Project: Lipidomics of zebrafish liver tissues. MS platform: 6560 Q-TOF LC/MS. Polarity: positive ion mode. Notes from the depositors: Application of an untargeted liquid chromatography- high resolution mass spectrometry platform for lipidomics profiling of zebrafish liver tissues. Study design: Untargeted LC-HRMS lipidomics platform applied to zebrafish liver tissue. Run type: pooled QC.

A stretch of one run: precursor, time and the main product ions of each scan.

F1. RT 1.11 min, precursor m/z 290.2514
strong (>30%): 85.0283 229.1426
medium (5-30%): 127.1118 147.1212

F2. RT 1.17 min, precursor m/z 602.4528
strong (>30%): 251.1258 313.2177
medium (5-30%): 329.1870 352.9504

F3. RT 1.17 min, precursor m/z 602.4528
strong (>30%): 313.2166
medium (5-30%): 207.0649 251.1288 329.1878 422.9433 423.0761 514.9210

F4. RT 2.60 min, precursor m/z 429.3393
strong (>30%): 358.2819 359.2883 377.2991
medium (5-30%): 341.2776
weak (<5%): 95.0855 259.1694 322.2523 323.2681 357.2766 395.3110

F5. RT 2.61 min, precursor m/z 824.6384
strong (>30%): 359.2879 377.3000
medium (5-30%): 358.2818
weak (<5%): 313.2178 323.2718 341.2806 376.2897 789.6092

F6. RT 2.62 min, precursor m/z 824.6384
strong (>30%): 359.2878 377.2994
medium (5-30%): 358.2820 807.6221
weak (<5%): 183.1168 395.3076 789.6032

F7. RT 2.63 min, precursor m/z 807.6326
strong (>30%): 359.2889 377.2979
medium (5-30%): 167.0686 358.2566 807.6233

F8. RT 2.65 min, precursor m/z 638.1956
strong (>30%): 621.1583
medium (5-30%): 86.0957 321.2378 620.9828 622.1646
weak (<5%): 621.0813 621.9909

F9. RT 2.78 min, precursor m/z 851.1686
strong (>30%): 851.1569
medium (5-30%): 114.8952 184.0706 237.1600 239.1622 754.4829

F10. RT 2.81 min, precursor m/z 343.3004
strong (>30%): 240.2343
medium (5-30%): 241.2341 279.1582 283.1769
weak (<5%): 165.1636

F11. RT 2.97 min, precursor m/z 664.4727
strong (>30%): 125.0935 321.2442 647.4423
medium (5-30%): 177.1121 223.1567 397.2456 440.2468 619.4022

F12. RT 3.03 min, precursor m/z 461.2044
strong (>30%): 364.3154
medium (5-30%): 115.0752 117.0898 196.1286 349.0729 363.3082 365.3159 415.2859 420.1189

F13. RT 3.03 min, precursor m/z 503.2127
strong (>30%): 89.0600 503.2054
medium (5-30%): 119.0832 133.0855 177.1119 239.1513 348.2816 407.3368
weak (<5%): 392.0233 485.0915

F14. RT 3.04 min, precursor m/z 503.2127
strong (>30%): 503.2057
medium (5-30%): 133.0874 213.2233 239.1505 257.2490 371.2343 407.3383
weak (<5%): 424.3663

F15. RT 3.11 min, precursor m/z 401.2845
strong (>30%): 401.2873
medium (5-30%): 133.0852 259.1342 315.1868
weak (<5%): 284.2930

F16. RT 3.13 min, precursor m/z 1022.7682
strong (>30%): 1022.7557
medium (5-30%): 97.0652 100.1109 115.0743 117.0891 175.1334 291.2222 599.4366 1014.0500
weak (<5%): 735.3177

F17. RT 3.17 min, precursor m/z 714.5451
strong (>30%): 157.1222
medium (5-30%): 81.0723 117.0888 159.1358 195.1049 221.1362 388.1270 551.1396 697.5042 705.9709

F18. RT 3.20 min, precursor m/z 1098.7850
strong (>30%): 1098.7686
medium (5-30%): 89.0587 117.0894 133.0855 1009.2728
weak (<5%): 1058.4675

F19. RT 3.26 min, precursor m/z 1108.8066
strong (>30%): 87.0440
medium (5-30%): 88.0516 102.0981 117.0885 261.1606 294.2334
weak (<5%): 203.1281 477.3242 524.4003 608.2994

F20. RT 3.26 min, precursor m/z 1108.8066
strong (>30%): 87.0440 1077.3246
medium (5-30%): 88.0456 203.1234 1040.1718 1079.3911

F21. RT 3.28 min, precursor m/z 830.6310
strong (>30%): 117.0914 233.1754 349.2609 367.2274 542.3133 558.2938 704.9221

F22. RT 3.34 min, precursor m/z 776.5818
strong (>30%): 89.0601 113.1304 117.0894 655.3815 759.5439 760.5429
medium (5-30%): 451.2889 459.2764 592.3464 605.3635

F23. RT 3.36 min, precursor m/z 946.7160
strong (>30%): 946.7044
medium (5-30%): 97.0639 115.0739 117.0914 157.1207 531.2423 566.3236 831.4489

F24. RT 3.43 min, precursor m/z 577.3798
strong (>30%): 577.3721
medium (5-30%): 164.9307 305.2463
weak (<5%): 117.0942 134.0347 413.1741 481.8887 520.3446

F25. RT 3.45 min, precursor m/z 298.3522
strong (>30%): 298.3478
medium (5-30%): 71.0857 99.0945 195.1725 253.2522

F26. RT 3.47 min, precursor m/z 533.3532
strong (>30%): 533.3459
medium (5-30%): 248.1646 335.0880 475.2229
weak (<5%): 322.2480

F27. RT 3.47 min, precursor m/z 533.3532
strong (>30%): 533.3466
medium (5-30%): 86.0947 248.1681 256.1303 263.2372 475.2240
weak (<5%): 279.1483

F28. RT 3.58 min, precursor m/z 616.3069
strong (>30%): 104.1065 518.3201 534.2955
medium (5-30%): 134.0865 284.2930 453.1781 475.2254 519.3254 535.3013 599.4588

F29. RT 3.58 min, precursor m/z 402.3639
strong (>30%): 283.2618
medium (5-30%): 71.0512 98.1028 283.7437 284.2651
weak (<5%): 267.2678 338.3047

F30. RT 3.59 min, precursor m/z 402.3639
strong (>30%): 283.2625 402.3580
medium (5-30%): 69.0683
weak (<5%): 283.3447

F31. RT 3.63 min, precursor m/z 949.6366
strong (>30%): 496.3396
medium (5-30%): 104.1071 478.3259 497.3449 518.3260
weak (<5%): 479.3211

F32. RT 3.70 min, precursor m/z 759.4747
strong (>30%): 759.4653
medium (5-30%): 184.0697 329.1734
weak (<5%): 250.9368

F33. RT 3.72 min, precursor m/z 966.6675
strong (>30%): 480.3074 481.3040 487.3513
medium (5-30%): 105.1087 462.2926 463.3048 509.3304 949.6624
weak (<5%): 346.3278

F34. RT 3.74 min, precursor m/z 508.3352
strong (>30%): 466.2930
medium (5-30%): 70.0747 147.1184 346.3334 448.2794 465.2826
weak (<5%): 120.9664 145.9974 164.0097 386.3249

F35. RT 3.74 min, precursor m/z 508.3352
strong (>30%): 448.2809 465.2867 466.2920
medium (5-30%): 209.1189 346.3319 378.3492 429.2951 492.3069

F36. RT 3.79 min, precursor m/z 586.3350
strong (>30%): 104.1081 586.3284
medium (5-30%): 115.0768 175.1310 227.0794 373.2385 465.2484 526.2989 527.2542 569.4230

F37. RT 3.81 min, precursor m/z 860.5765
strong (>30%): 709.5558 727.5662 728.5695
medium (5-30%): 97.0659 145.1037 245.1883 255.2061 331.2608 379.3016 710.5630

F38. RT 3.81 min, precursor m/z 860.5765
strong (>30%): 727.5613 780.6116
medium (5-30%): 269.2267 331.2648 349.2892 381.3154 709.5527 728.5660 745.5694 781.6235

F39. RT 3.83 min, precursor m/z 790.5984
strong (>30%): 173.1523 531.4003 706.5566 773.5651

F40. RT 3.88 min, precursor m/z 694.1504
strong (>30%): 694.1413
medium (5-30%): 159.0998 307.2621
weak (<5%): 107.0843 600.0901 635.3224

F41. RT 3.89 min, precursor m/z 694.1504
strong (>30%): 694.1414
medium (5-30%): 159.1358 307.2655 309.1950 457.3572
weak (<5%): 393.2433

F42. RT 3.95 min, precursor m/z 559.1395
strong (>30%): 89.0615 355.0729 360.0645
medium (5-30%): 268.9954

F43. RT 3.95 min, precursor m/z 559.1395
strong (>30%): 559.1334
medium (5-30%): 91.0534 269.9943 330.9796 358.0697 359.0682 374.1020

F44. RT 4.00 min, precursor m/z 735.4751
strong (>30%): 735.4650
medium (5-30%): 160.1215 284.2634 355.1833 370.2291 682.5750
weak (<5%): 485.2463

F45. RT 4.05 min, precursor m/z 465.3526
strong (>30%): 71.0856
medium (5-30%): 386.1973

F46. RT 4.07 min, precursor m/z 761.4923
strong (>30%): 761.4811
medium (5-30%): 73.0287 104.1093 349.0210 430.2020

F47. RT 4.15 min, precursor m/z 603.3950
strong (>30%): 87.0432 243.9597

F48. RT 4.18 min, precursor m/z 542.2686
strong (>30%): 542.2618
medium (5-30%): 89.0591 241.0860 481.2101 489.4345
weak (<5%): 199.1320

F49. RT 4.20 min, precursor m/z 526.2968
strong (>30%): 167.9784 184.0735 465.2379
medium (5-30%): 71.0866 89.0597 104.1057 106.0230 124.9351 446.2966 509.4060

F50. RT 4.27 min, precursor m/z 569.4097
strong (>30%): 89.0611 133.0979 199.1343 309.1909 319.2914 448.2386 506.1441 534.3842 553.4274

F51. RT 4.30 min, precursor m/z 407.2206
strong (>30%): 107.0859 325.2124
medium (5-30%): 104.9934 178.1188 220.1693 221.1721 250.1795 266.1711 326.2151 407.2152

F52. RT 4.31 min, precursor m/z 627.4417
strong (>30%): 314.3417 325.2108
medium (5-30%): 85.0991 128.0783 161.0971 326.2159 397.3296 532.8287

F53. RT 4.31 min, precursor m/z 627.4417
strong (>30%): 314.3395 325.2116 627.4323
medium (5-30%): 315.3443 325.1392 326.2170

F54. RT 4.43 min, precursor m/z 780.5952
strong (>30%): 115.1107 173.1534 283.2616 780.5867
medium (5-30%): 117.0895 157.1240 199.1355 267.1801 463.3620 480.3958

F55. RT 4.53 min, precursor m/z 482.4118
strong (>30%): 62.0608 465.3752 482.4102
medium (5-30%): 254.9660 283.1752 341.3041

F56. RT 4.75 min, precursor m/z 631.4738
strong (>30%): 327.2257
medium (5-30%): 327.2603 328.2343 534.3188
weak (<5%): 282.0481

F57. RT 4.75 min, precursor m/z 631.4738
strong (>30%): 81.0685 327.2271
medium (5-30%): 223.0676 546.2709

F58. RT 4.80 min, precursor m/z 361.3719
strong (>30%): 159.1160 268.2975 269.3053

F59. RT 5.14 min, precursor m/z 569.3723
strong (>30%): 89.0601 569.3640
medium (5-30%): 97.0745 133.0858 200.1375 325.3156 487.3152 517.2966 553.3896

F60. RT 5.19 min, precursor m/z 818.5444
strong (>30%): 86.0954 389.2291 451.3543 635.4650 733.4862 759.4484 760.4543
medium (5-30%): 69.0711 71.0726 146.9805

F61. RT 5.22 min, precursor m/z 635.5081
strong (>30%): 329.2407
medium (5-30%): 71.0847 173.1292 198.0612 219.1393 233.1736 608.3102
weak (<5%): 121.0633 330.2462

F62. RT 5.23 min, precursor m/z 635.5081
strong (>30%): 329.2422
medium (5-30%): 199.1291 330.2465 351.2900 434.2277 582.4175 617.5101

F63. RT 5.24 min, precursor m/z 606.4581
strong (>30%): 104.1074 133.0869 329.2418
medium (5-30%): 507.3364

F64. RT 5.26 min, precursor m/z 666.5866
strong (>30%): 329.2431
medium (5-30%): 89.0605 328.0751

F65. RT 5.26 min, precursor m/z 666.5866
strong (>30%): 329.2424
medium (5-30%): 125.0002 360.3262
weak (<5%): 330.2505 533.4225

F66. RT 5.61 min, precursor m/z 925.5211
strong (>30%): 925.5112
medium (5-30%): 298.9966 300.9887 435.2043 625.5168

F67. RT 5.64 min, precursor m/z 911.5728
strong (>30%): 184.0731 651.5369 853.5565
medium (5-30%): 161.1302 317.0630 341.2468 347.2944 368.3235 652.5338
weak (<5%): 830.5545

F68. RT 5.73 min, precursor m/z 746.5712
strong (>30%): 746.5612
medium (5-30%): 69.0679 315.2846 729.5399 731.3385

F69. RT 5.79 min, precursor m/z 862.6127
strong (>30%): 804.5530
medium (5-30%): 135.1149 184.0716 603.5355 609.9983 677.5448 805.5528

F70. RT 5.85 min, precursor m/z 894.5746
strong (>30%): 71.0726 162.9562 184.0699 744.3994 835.4791

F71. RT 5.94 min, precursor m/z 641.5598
strong (>30%): 157.0991 341.2996 355.3217
medium (5-30%): 287.2375 596.4749 624.5790

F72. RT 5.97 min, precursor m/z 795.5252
strong (>30%): 123.0807 184.0733 185.0751 186.0816 736.4458 765.6505
medium (5-30%): 647.4985

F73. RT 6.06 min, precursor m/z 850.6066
strong (>30%): 184.0727
medium (5-30%): 185.0782 221.1162 665.5397 804.5535 832.5978
weak (<5%): 599.5117 666.5536 745.4826

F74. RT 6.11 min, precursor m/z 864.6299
strong (>30%): 806.5672
medium (5-30%): 106.0705 184.0757 807.5740
weak (<5%): 293.2251 828.5408

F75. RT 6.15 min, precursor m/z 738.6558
strong (>30%): 184.0730 597.4846 738.6478
medium (5-30%): 185.0761 313.2728 598.4922
weak (<5%): 67.0542 295.1996 305.2278

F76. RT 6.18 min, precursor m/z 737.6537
strong (>30%): 184.0731
medium (5-30%): 81.0698 234.1522 597.4872 737.6433

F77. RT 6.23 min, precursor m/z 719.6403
strong (>30%): 184.0739
medium (5-30%): 378.3040 557.5345

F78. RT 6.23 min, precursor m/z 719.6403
strong (>30%): 184.0730 719.6300
medium (5-30%): 378.2916 675.6365 701.5879

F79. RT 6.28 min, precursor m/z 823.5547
strong (>30%): 184.0732 823.5464
medium (5-30%): 162.9565 764.4735
weak (<5%): 663.4865 765.4552

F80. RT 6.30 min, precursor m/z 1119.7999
strong (>30%): 197.0438 630.6141 648.6276 810.6787 1101.7815
medium (5-30%): 121.1026 264.2692 360.3658 618.6274 810.5406

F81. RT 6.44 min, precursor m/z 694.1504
strong (>30%): 83.0850
medium (5-30%): 676.6491

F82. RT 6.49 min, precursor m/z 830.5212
strong (>30%): 185.0785
medium (5-30%): 653.7363

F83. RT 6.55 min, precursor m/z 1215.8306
strong (>30%): 553.3676 701.4090
medium (5-30%): 702.4092
weak (<5%): 553.5076

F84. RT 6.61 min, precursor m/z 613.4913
strong (>30%): 67.0545 85.0993 89.0589 100.1130 335.2672

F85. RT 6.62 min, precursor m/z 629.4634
strong (>30%): 629.4555
medium (5-30%): 163.1510 177.1647 183.1018 335.2551

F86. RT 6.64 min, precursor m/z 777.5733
strong (>30%): 177.1280 184.0737 385.2734 386.2767
medium (5-30%): 95.0840 185.0712 308.3027 392.2948 393.2975 636.5419

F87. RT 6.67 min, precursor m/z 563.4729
strong (>30%): 61.0113 84.0885 111.1178 120.9788 192.9975 307.2210
medium (5-30%): 89.0066 257.2086 264.2654 361.1841

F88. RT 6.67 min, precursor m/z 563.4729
strong (>30%): 563.4652
medium (5-30%): 361.1908
weak (<5%): 192.9983 540.2835 547.3809

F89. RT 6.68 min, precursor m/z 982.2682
strong (>30%): 355.0693 371.1013 429.0886 445.1210
medium (5-30%): 281.0516 297.0806 341.0180 356.0723 503.1102 520.1415

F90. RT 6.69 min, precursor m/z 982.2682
strong (>30%): 281.0511 355.0687 371.1011 429.0857 445.1195 982.2562
medium (5-30%): 224.0627 341.0169 372.0973 503.1039

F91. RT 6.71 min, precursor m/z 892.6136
strong (>30%): 810.5966
medium (5-30%): 146.9814 627.5239 751.5204 752.5376 811.5964
weak (<5%): 517.3519 628.5334 808.1068 822.5715

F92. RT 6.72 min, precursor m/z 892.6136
strong (>30%): 810.5994
medium (5-30%): 125.0001 184.0754 751.5223 752.5383 811.6005

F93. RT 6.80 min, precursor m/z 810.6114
strong (>30%): 146.9817 184.0726 627.5330 751.5248
medium (5-30%): 86.0971 87.0935 165.0890 605.5488 628.5368 752.5253

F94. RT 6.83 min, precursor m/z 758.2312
strong (>30%): 184.0719 221.0842 281.0509 355.0691 415.0375 429.0887 503.1076
medium (5-30%): 73.0472 147.0657 341.0177

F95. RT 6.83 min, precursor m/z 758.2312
strong (>30%): 758.2207
medium (5-30%): 147.0654 184.0728 281.0500 341.0165 355.0715 415.0379 429.0905 430.0863 503.1080

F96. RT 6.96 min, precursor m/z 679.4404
strong (>30%): 511.2427
medium (5-30%): 455.1815 512.2469 567.3080 568.2966 607.3849 623.3691 679.4368
weak (<5%): 249.0146

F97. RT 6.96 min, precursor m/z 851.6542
strong (>30%): 792.5640
medium (5-30%): 183.1058 573.0100 578.4565 580.4643 654.6146 668.5781 793.5652 835.6527

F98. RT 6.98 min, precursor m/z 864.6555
strong (>30%): 864.6445
medium (5-30%): 179.1441 275.2351 301.2890 467.3723 597.4966 789.6684 807.5550 836.6734
weak (<5%): 806.6523

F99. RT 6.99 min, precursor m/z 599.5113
strong (>30%): 165.0892 173.1299 313.2716 327.2885 565.5208
medium (5-30%): 121.0510 161.1352 341.3032 342.3130 556.3815

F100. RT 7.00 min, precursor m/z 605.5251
strong (>30%): 150.1343 313.2741 335.3038 353.2200
medium (5-30%): 237.2381 337.2763
